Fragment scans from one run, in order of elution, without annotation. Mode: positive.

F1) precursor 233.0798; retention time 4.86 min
[83.0844 148]
[84.9604 125]
[93.0704 125]
[102.9672 128]
[128.9908 319]
[139.0379 187]
[146.0609 148]
[159.1149 125]
[192.9768 125]
[233.0771 1000]

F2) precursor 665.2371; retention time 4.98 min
[337.1061 463]
[338.1109 172]
[351.1229 1000]
[352.1252 238]
[353.1272 46]

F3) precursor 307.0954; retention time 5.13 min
[105.0341 904]
[136.9329 192]
[149.0599 384]
[163.0751 1000]
[164.0795 246]
[165.0940 477]
[171.1050 210]
[277.1584 285]
[291.1979 313]
[307.0957 591]

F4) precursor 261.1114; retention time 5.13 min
[147.0686 56]
[153.8772 88]
[173.0136 97]
[197.9649 76]
[199.1220 109]
[215.0529 76]
[229.0051 79]
[242.0331 67]
[245.2358 79]
[261.1110 1000]

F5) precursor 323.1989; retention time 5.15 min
[109.0058 186]
[137.0009 1000]
[138.0045 70]
[153.0915 62]
[155.0120 346]
[156.9912 152]
[211.0748 597]
[267.1414 208]
[321.2482 69]
[323.1995 107]

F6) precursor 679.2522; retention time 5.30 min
[337.1063 1000]
[338.1121 142]
[365.1373 606]
[366.1398 147]

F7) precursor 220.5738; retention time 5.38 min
[77.0387 170]
[105.0332 1000]
[106.0379 110]
[160.9917 88]
[179.0036 328]
[180.0084 64]
[197.0094 110]
[209.0664 82]
[210.9890 65]
[215.0247 200]

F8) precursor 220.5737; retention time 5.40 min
[77.0380 87]
[105.0334 1000]
[106.0351 60]
[132.9741 70]
[160.9889 96]
[179.0020 207]
[180.0058 65]
[197.0102 141]
[198.0139 65]
[215.0206 154]

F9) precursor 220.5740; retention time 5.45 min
[77.0393 171]
[105.0345 1000]
[152.9886 47]
[160.9930 124]
[163.0753 221]
[179.0023 247]
[182.9731 50]
[197.0132 351]
[211.9993 50]
[215.0277 255]

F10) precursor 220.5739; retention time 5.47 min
[77.0368 155]
[95.0495 105]
[105.0342 1000]
[160.9918 109]
[163.0751 285]
[164.0789 66]
[179.0016 323]
[197.0160 230]
[215.0271 161]
[218.0698 82]

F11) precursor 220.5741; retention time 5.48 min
[77.0391 109]
[105.0344 1000]
[106.0381 58]
[160.9936 161]
[163.0755 140]
[179.0013 98]
[194.9891 47]
[197.0123 140]
[209.0642 63]
[215.0231 120]

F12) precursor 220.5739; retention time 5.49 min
[77.0385 134]
[105.0341 1000]
[106.0387 121]
[160.9925 58]
[163.0761 236]
[179.0014 146]
[197.0145 57]
[209.0674 61]
[215.0254 213]
[218.0837 43]

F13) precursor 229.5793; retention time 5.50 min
[95.0514 48]
[105.0340 1000]
[106.0384 106]
[117.0020 134]
[160.9927 204]
[163.0708 48]
[179.0036 66]
[197.0134 336]
[214.1336 55]
[215.0226 380]

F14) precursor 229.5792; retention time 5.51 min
[77.0385 57]
[105.0341 1000]
[116.9969 30]
[160.9894 149]
[163.0785 86]
[179.0022 138]
[197.0118 184]
[209.0648 205]
[215.0233 296]
[218.0711 87]

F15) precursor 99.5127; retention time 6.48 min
[78.9983 106]
[88.0039 546]
[89.0049 66]
[90.9439 86]
[96.1166 80]
[97.0109 1000]

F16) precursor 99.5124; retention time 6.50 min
[86.9987 150]
[88.0029 442]
[97.0089 1000]
[97.0588 76]

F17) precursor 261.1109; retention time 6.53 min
[96.9348 756]
[109.1016 919]
[168.9859 378]
[220.9803 1000]
[249.0310 675]
[257.9207 594]

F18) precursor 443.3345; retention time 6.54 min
[111.0798 40]
[121.1014 46]
[158.0819 37]
[222.1296 39]
[271.9684 40]
[272.2108 41]
[356.2488 45]
[358.2377 40]
[441.3145 71]
[443.3386 1000]

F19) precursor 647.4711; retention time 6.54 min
[109.0654 23]
[118.9237 25]
[121.0700 21]
[134.0233 23]
[175.1320 27]
[252.1368 22]
[337.1066 442]
[644.4446 22]
[645.4402 51]
[647.4730 1000]

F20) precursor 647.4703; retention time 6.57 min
[108.0867 46]
[175.1311 72]
[221.1398 35]
[337.1037 477]
[338.1118 91]
[427.2777 29]
[462.2964 27]
[562.4612 29]
[645.4603 29]
[647.4719 1000]

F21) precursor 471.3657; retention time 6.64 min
[112.0870 42]
[179.1368 38]
[187.1009 57]
[191.0921 34]
[212.9510 39]
[223.1019 34]
[224.0353 41]
[240.2521 41]
[324.1849 43]
[471.3662 1000]

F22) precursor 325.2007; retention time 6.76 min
[81.0310 138]
[95.0924 128]
[109.1041 125]
[116.9734 121]
[179.0002 125]
[210.8897 128]
[261.8643 111]
[265.2536 202]
[269.1736 125]
[325.1966 1000]

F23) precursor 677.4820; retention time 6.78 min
[133.0850 144]
[163.0768 68]
[166.1004 65]
[307.2654 115]
[337.1027 233]
[338.1122 138]
[365.1374 773]
[366.1380 60]
[371.2502 56]
[677.4802 1000]

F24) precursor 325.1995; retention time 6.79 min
[121.0598 138]
[163.1159 171]
[192.1813 153]
[230.0499 135]
[233.9054 192]
[262.8976 126]
[279.9055 219]
[281.9044 120]
[293.6884 126]
[325.1985 1000]

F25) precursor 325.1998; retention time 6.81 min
[97.1035 132]
[111.1191 148]
[142.0796 118]
[149.0908 112]
[167.8670 122]
[195.0632 135]
[223.1033 118]
[245.8889 122]
[262.9012 151]
[325.2018 1000]

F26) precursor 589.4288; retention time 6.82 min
[118.0870 61]
[121.0661 43]
[133.0959 57]
[279.1138 53]
[280.1714 49]
[307.2658 87]
[315.1751 85]
[411.3780 45]
[587.2966 75]
[589.4336 1000]

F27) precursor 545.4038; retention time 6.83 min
[254.0492 28]
[262.9976 33]
[307.2644 69]
[319.1143 34]
[319.2329 32]
[337.1050 64]
[421.2141 28]
[487.2945 57]
[533.3924 27]
[545.4020 1000]

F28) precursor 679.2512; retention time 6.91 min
[155.1107 90]
[229.9349 88]
[272.1568 80]
[326.1705 109]
[337.1056 671]
[365.1380 1000]
[366.1391 250]
[448.3029 92]
[675.9507 126]
[677.4586 170]

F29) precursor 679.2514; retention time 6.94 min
[107.0873 105]
[199.8709 75]
[215.0306 92]
[243.0963 124]
[337.1090 691]
[338.1076 254]
[365.1339 1000]
[366.1477 240]
[367.1403 126]
[508.2665 73]

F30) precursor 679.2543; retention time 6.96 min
[153.1487 66]
[277.1297 66]
[337.1046 346]
[365.1382 1000]
[366.1408 131]
[367.1453 58]
[433.3229 52]
[475.3040 48]
[579.9106 54]
[677.4872 76]

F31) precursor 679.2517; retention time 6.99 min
[82.9450 96]
[101.0740 111]
[221.1561 102]
[237.1045 109]
[329.1394 107]
[337.1083 815]
[338.1061 111]
[365.1348 1000]
[366.1454 373]
[647.3291 113]

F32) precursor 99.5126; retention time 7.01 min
[79.0004 109]
[88.0048 908]
[88.9979 101]
[97.0089 1000]
[98.0091 129]

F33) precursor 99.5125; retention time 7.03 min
[78.9996 122]
[88.0032 1000]
[88.9884 116]
[89.0017 106]
[97.0097 820]
[97.0277 114]
[98.0086 323]

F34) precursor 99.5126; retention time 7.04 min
[83.9606 110]
[84.9469 106]
[87.0037 216]
[88.0048 720]
[89.0070 182]
[97.0109 1000]
[97.9547 212]
[98.0094 758]

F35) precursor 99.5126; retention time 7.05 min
[78.9975 50]
[88.0047 812]
[89.0015 281]
[96.9641 49]
[97.0095 1000]
[98.0065 173]

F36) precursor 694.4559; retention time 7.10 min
[133.0865 136]
[148.0949 45]
[221.1399 45]
[337.0268 105]
[469.1226 73]
[582.2665 45]
[637.3044 132]
[691.5016 123]
[692.4927 93]
[694.4509 1000]

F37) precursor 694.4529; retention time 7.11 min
[87.0427 62]
[89.0611 76]
[133.0855 89]
[188.1075 74]
[582.2448 60]
[637.3108 121]
[691.4994 231]
[691.9611 55]
[692.5181 71]
[694.4471 1000]

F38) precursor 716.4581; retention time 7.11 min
[101.0596 62]
[117.0900 62]
[144.0797 83]
[210.1198 71]
[216.9983 78]
[254.1541 64]
[270.2857 64]
[337.0958 80]
[603.3227 64]
[716.4654 1000]

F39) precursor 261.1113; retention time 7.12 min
[104.9280 111]
[115.9663 93]
[169.0919 100]
[177.9998 97]
[217.9076 100]
[219.9867 104]
[226.9384 186]
[253.9031 165]
[257.8730 125]
[261.1102 1000]

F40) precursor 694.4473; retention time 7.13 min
[89.0570 59]
[166.0910 103]
[322.7360 50]
[333.1871 94]
[599.7852 50]
[658.6434 52]
[691.4299 66]
[691.5049 482]
[692.4870 90]
[694.4471 1000]

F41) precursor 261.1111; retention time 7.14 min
[87.0473 88]
[115.0780 88]
[116.9743 82]
[151.9881 119]
[203.8872 108]
[213.1114 91]
[222.8637 85]
[236.8999 111]
[254.9061 119]
[261.1114 1000]

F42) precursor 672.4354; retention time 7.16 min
[89.0587 160]
[95.0508 137]
[134.0932 109]
[179.1226 109]
[211.1525 127]
[261.1364 124]
[355.2825 116]
[361.2364 129]
[601.0051 119]
[672.4403 1000]

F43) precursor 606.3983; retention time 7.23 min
[89.0594 219]
[133.0861 141]
[137.0603 79]
[166.0928 193]
[210.1188 114]
[239.0970 97]
[365.1267 77]
[464.2357 77]
[604.4084 113]
[606.3953 1000]

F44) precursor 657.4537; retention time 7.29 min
[81.0307 99]
[97.1019 91]
[140.9834 62]
[209.0813 62]
[270.1103 54]
[340.2171 58]
[373.1720 62]
[496.3342 75]
[655.4014 73]
[657.4532 1000]

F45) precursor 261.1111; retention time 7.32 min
[76.9360 131]
[94.9440 114]
[115.9680 156]
[204.1443 117]
[220.8705 97]
[235.8893 175]
[238.9669 72]
[249.9138 72]
[256.8913 86]
[261.1118 1000]

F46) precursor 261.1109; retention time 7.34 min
[85.0282 71]
[96.9376 66]
[97.0637 86]
[115.9626 74]
[133.0451 61]
[215.1260 59]
[219.2134 61]
[233.9020 98]
[236.8905 101]
[261.1117 1000]

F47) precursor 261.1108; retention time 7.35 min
[78.9233 98]
[107.0859 72]
[115.9664 101]
[124.0810 81]
[174.8622 107]
[181.1731 72]
[189.0073 95]
[227.8845 86]
[238.8733 86]
[261.1137 1000]

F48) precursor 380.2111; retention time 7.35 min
[152.9960 402]
[174.9927 939]
[185.0126 825]
[187.0116 415]
[189.0075 786]
[197.0650 367]
[203.0219 511]
[241.0804 764]
[339.1873 1000]
[357.1933 769]

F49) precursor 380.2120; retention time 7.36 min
[97.0683 288]
[167.0363 273]
[170.9952 371]
[174.9917 276]
[185.0104 227]
[189.0092 400]
[337.1693 293]
[339.1831 827]
[357.1936 1000]
[359.1923 190]

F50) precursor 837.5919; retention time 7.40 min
[204.0853 27]
[264.2708 32]
[367.0548 29]
[523.3621 26]
[537.4936 20]
[579.4091 21]
[625.7340 21]
[835.2030 34]
[836.0710 24]
[837.5896 1000]

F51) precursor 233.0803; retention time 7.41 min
[121.9568 142]
[202.8614 127]
[224.1035 127]
[230.8725 134]
[233.0828 1000]

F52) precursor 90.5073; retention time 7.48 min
[78.9888 199]
[79.9958 258]
[88.0055 1000]
[88.0220 477]

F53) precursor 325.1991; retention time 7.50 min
[176.9681 161]
[202.8751 158]
[215.8920 165]
[241.8960 193]
[243.8619 189]
[261.8986 211]
[263.8900 161]
[279.9084 344]
[281.8983 182]
[325.2011 1000]

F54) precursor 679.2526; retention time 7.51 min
[85.0983 96]
[87.0437 70]
[165.1245 76]
[292.2092 72]
[337.1082 697]
[338.1065 131]
[365.1375 1000]
[366.1412 152]
[367.1497 78]
[677.4611 78]

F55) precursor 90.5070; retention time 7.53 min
[85.0214 446]
[85.9391 518]
[88.0035 1000]
[88.0231 385]

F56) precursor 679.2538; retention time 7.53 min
[117.0917 79]
[239.0795 79]
[337.1059 851]
[338.1049 119]
[365.1365 1000]
[366.1388 311]
[367.2180 83]
[368.0721 73]
[614.1945 79]
[675.4971 76]

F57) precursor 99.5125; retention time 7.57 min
[78.9998 63]
[83.9973 47]
[87.0028 52]
[88.0034 413]
[89.0023 51]
[92.9473 40]
[95.9444 30]
[96.0119 68]
[97.0089 1000]
[98.0072 294]

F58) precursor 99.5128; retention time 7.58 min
[78.9994 203]
[84.9470 45]
[88.0043 545]
[89.0018 54]
[89.9991 93]
[96.9880 36]
[97.0091 1000]
[98.0100 349]

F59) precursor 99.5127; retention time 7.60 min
[77.9977 42]
[79.0001 131]
[81.0209 48]
[83.9971 109]
[88.0045 519]
[88.9628 45]
[89.0033 195]
[93.0023 42]
[97.0103 1000]
[98.0080 516]

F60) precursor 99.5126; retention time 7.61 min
[76.9343 77]
[77.9965 108]
[78.9969 120]
[82.9910 96]
[88.0045 1000]
[89.0026 200]
[92.9501 113]
[96.0078 99]
[97.0094 985]
[98.0059 371]

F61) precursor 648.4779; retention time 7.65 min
[87.0443 188]
[99.0804 213]
[108.0874 247]
[115.0749 160]
[117.0901 681]
[137.1092 162]
[166.1310 172]
[175.1357 286]
[337.1070 1000]
[338.1132 136]

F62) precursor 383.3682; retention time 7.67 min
[83.0866 272]
[109.1032 331]
[112.0775 191]
[121.1002 265]
[147.1170 331]
[149.1358 206]
[161.1348 230]
[175.1524 261]
[261.2515 191]
[383.3684 1000]

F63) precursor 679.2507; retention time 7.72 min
[124.0819 79]
[133.0830 96]
[337.1076 614]
[338.1083 183]
[361.2275 74]
[365.1399 1000]
[366.1412 360]
[421.2011 71]
[506.3326 92]
[676.4990 96]

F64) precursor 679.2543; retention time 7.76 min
[108.0843 155]
[115.0732 118]
[238.1379 102]
[268.1321 111]
[299.1438 109]
[337.1072 495]
[338.1118 134]
[353.2819 114]
[365.1389 1000]
[641.1970 114]

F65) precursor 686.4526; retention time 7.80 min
[89.0589 56]
[97.0650 69]
[117.0923 96]
[138.0059 64]
[177.0995 69]
[447.2997 69]
[495.3611 58]
[563.3745 59]
[683.9953 67]
[686.4506 1000]

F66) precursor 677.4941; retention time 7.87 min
[87.0433 235]
[99.0808 248]
[108.0866 1000]
[115.0755 248]
[117.0903 666]
[166.1284 384]
[175.1350 343]
[337.1097 545]
[365.1356 963]
[366.1404 235]

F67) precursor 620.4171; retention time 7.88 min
[133.0839 49]
[166.0927 43]
[188.1076 50]
[192.0241 43]
[228.9090 106]
[245.9415 55]
[351.9600 48]
[413.9784 48]
[455.9905 64]
[620.4103 1000]

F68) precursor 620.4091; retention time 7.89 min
[89.0615 109]
[133.0876 52]
[188.1048 92]
[212.9129 59]
[235.0887 55]
[245.9373 71]
[248.9141 53]
[393.9723 65]
[617.3908 55]
[620.4139 1000]

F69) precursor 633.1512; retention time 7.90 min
[226.0362 145]
[287.0068 107]
[357.0685 206]
[359.0809 112]
[373.1039 105]
[377.2078 129]
[538.0854 99]
[631.3744 112]
[631.4676 167]
[633.1488 1000]

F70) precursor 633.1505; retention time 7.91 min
[190.9951 59]
[223.0673 135]
[225.0615 70]
[226.0441 70]
[301.0576 59]
[355.0748 86]
[357.0643 138]
[372.1219 72]
[431.0880 59]
[633.1512 1000]

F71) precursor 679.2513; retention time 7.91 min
[99.0799 131]
[117.0938 154]
[175.1363 83]
[233.1797 122]
[243.1070 94]
[337.1075 440]
[365.1351 1000]
[366.1412 125]
[425.3034 114]
[598.4000 94]

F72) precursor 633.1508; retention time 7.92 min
[223.0614 65]
[225.0415 57]
[225.0608 52]
[226.0434 52]
[356.0787 57]
[357.0755 52]
[372.1049 55]
[373.0993 151]
[631.4722 57]
[633.1522 1000]

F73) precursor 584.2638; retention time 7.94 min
[199.0912 65]
[211.0863 224]
[225.1031 122]
[227.1167 74]
[239.1188 90]
[286.1348 213]
[287.1400 94]
[299.1402 1000]
[300.1445 233]
[584.2640 219]

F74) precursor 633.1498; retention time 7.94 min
[223.0755 206]
[244.9503 179]
[313.1627 184]
[337.1736 206]
[357.0668 301]
[357.2902 318]
[372.1019 206]
[373.1094 493]
[631.5088 278]
[633.1531 1000]

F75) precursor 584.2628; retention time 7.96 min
[199.1234 68]
[211.0872 154]
[225.1015 129]
[271.1101 75]
[271.1498 102]
[286.1325 278]
[287.1351 76]
[299.1414 1000]
[300.1378 123]
[584.2711 222]

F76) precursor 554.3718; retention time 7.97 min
[85.1011 72]
[89.0608 69]
[95.0099 60]
[117.0921 50]
[117.9585 65]
[123.0450 47]
[282.2830 56]
[425.9800 57]
[551.3792 67]
[554.3714 1000]

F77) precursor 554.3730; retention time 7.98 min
[117.9605 98]
[126.0079 60]
[166.0868 65]
[219.1289 73]
[415.2687 58]
[479.2548 62]
[538.0046 65]
[551.3847 62]
[552.3960 73]
[554.3744 1000]

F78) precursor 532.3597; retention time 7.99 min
[123.0437 30]
[133.0857 27]
[138.0621 26]
[166.0974 26]
[173.1002 23]
[209.0228 22]
[218.9100 22]
[331.1759 22]
[471.1980 23]
[532.3578 1000]

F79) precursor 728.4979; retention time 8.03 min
[108.0894 61]
[115.0720 47]
[116.0727 45]
[117.0920 83]
[175.1312 77]
[447.2916 70]
[621.4092 51]
[724.9688 53]
[725.4707 47]
[728.4952 1000]

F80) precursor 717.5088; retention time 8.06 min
[81.0300 776]
[117.0931 744]
[157.1029 438]
[175.1362 548]
[186.1256 1000]
[447.2939 587]
[505.3349 691]
[563.3755 864]
[621.4239 574]
[679.4581 396]

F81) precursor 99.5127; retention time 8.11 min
[78.9975 86]
[87.9812 118]
[88.0038 220]
[89.0031 174]
[96.9814 56]
[97.0095 1000]
[98.0077 269]

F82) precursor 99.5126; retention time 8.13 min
[76.9315 71]
[78.9999 155]
[88.0028 501]
[96.9630 73]
[97.0093 1000]
[98.0079 83]

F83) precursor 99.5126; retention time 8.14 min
[78.9977 136]
[79.9996 60]
[83.9642 136]
[88.0049 438]
[89.0037 166]
[91.0894 99]
[97.0101 1000]
[98.0062 703]

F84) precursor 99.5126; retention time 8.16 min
[78.9993 195]
[79.9956 123]
[88.0067 907]
[89.0041 129]
[97.0091 1000]
[98.0074 319]

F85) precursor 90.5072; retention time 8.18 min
[79.0004 416]
[88.0049 427]
[88.5037 551]
[89.0043 1000]

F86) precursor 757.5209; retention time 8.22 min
[175.1407 32]
[186.1220 40]
[216.1456 25]
[365.1451 31]
[447.2946 26]
[503.3115 24]
[505.3527 24]
[693.7340 26]
[755.6097 28]
[757.5197 1000]

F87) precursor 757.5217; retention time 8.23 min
[99.0829 24]
[117.0951 68]
[139.0713 20]
[157.1261 20]
[206.1357 22]
[228.1408 24]
[563.3884 36]
[619.4124 20]
[755.5887 65]
[757.5155 1000]

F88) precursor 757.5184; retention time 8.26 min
[81.0328 16]
[117.0913 16]
[175.1295 21]
[184.0750 16]
[186.1203 25]
[389.2631 16]
[505.3419 27]
[677.4354 17]
[755.5870 26]
[757.5182 1000]

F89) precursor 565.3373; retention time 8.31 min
[157.0856 83]
[281.2950 111]
[282.2765 323]
[283.2811 111]
[299.3134 161]
[310.3093 98]
[327.3345 93]
[562.3923 96]
[562.5333 111]
[565.3353 1000]

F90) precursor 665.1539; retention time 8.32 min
[81.0685 144]
[87.0429 390]
[99.0786 308]
[108.0872 657]
[115.0752 199]
[117.0915 1000]
[137.1037 308]
[166.1265 164]
[175.1344 653]
[233.1761 466]

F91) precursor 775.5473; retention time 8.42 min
[81.0319 461]
[99.0805 312]
[117.0912 883]
[175.1328 359]
[186.1242 1000]
[389.2532 497]
[447.2934 551]
[505.3383 385]
[621.4182 372]
[679.4620 329]

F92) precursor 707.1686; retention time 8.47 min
[225.0422 116]
[227.0425 105]
[267.0011 162]
[285.0152 114]
[355.0744 179]
[365.1346 256]
[371.1118 137]
[448.1215 91]
[705.5674 363]
[707.1729 1000]

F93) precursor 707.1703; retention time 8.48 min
[184.0796 173]
[209.0273 113]
[299.0576 221]
[356.0709 119]
[361.0293 139]
[365.1337 421]
[371.1054 119]
[687.1312 155]
[705.5655 554]
[707.1744 1000]

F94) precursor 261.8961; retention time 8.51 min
[109.1024 641]
[119.0810 698]
[133.1051 736]
[138.9791 698]
[192.8798 717]
[221.8800 717]
[230.8969 679]
[237.9086 773]
[243.0891 886]
[243.8867 1000]

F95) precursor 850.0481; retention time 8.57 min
[127.0753 64]
[215.9685 62]
[245.9394 73]
[246.9173 67]
[431.9439 70]
[675.9743 170]
[684.6394 63]
[807.9976 1000]
[809.0029 147]
[846.5539 71]

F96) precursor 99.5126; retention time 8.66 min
[78.9986 64]
[88.0043 605]
[92.9474 48]
[97.0103 1000]
[98.0076 234]

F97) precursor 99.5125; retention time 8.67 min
[78.9993 150]
[83.0502 84]
[84.9457 90]
[88.0034 178]
[89.0029 139]
[93.0025 54]
[97.0096 1000]
[98.0057 43]

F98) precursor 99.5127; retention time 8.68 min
[78.9975 120]
[88.0041 482]
[89.0023 124]
[93.0033 44]
[96.9857 40]
[97.0095 1000]
[97.0302 37]
[98.0063 332]

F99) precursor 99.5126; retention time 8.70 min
[78.9999 85]
[83.0490 46]
[83.9982 81]
[84.9436 43]
[88.0040 582]
[89.0015 189]
[89.0239 42]
[92.9477 48]
[97.0111 1000]
[98.0090 224]

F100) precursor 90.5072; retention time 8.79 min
[78.9987 184]
[83.9980 165]
[88.0046 1000]

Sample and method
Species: Homo sapiens
Instrument: maXis
Treatment: antibiotic use within <1 week
Clinical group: vaginal birth
Material: stool
Extract: 90% EtOH
Data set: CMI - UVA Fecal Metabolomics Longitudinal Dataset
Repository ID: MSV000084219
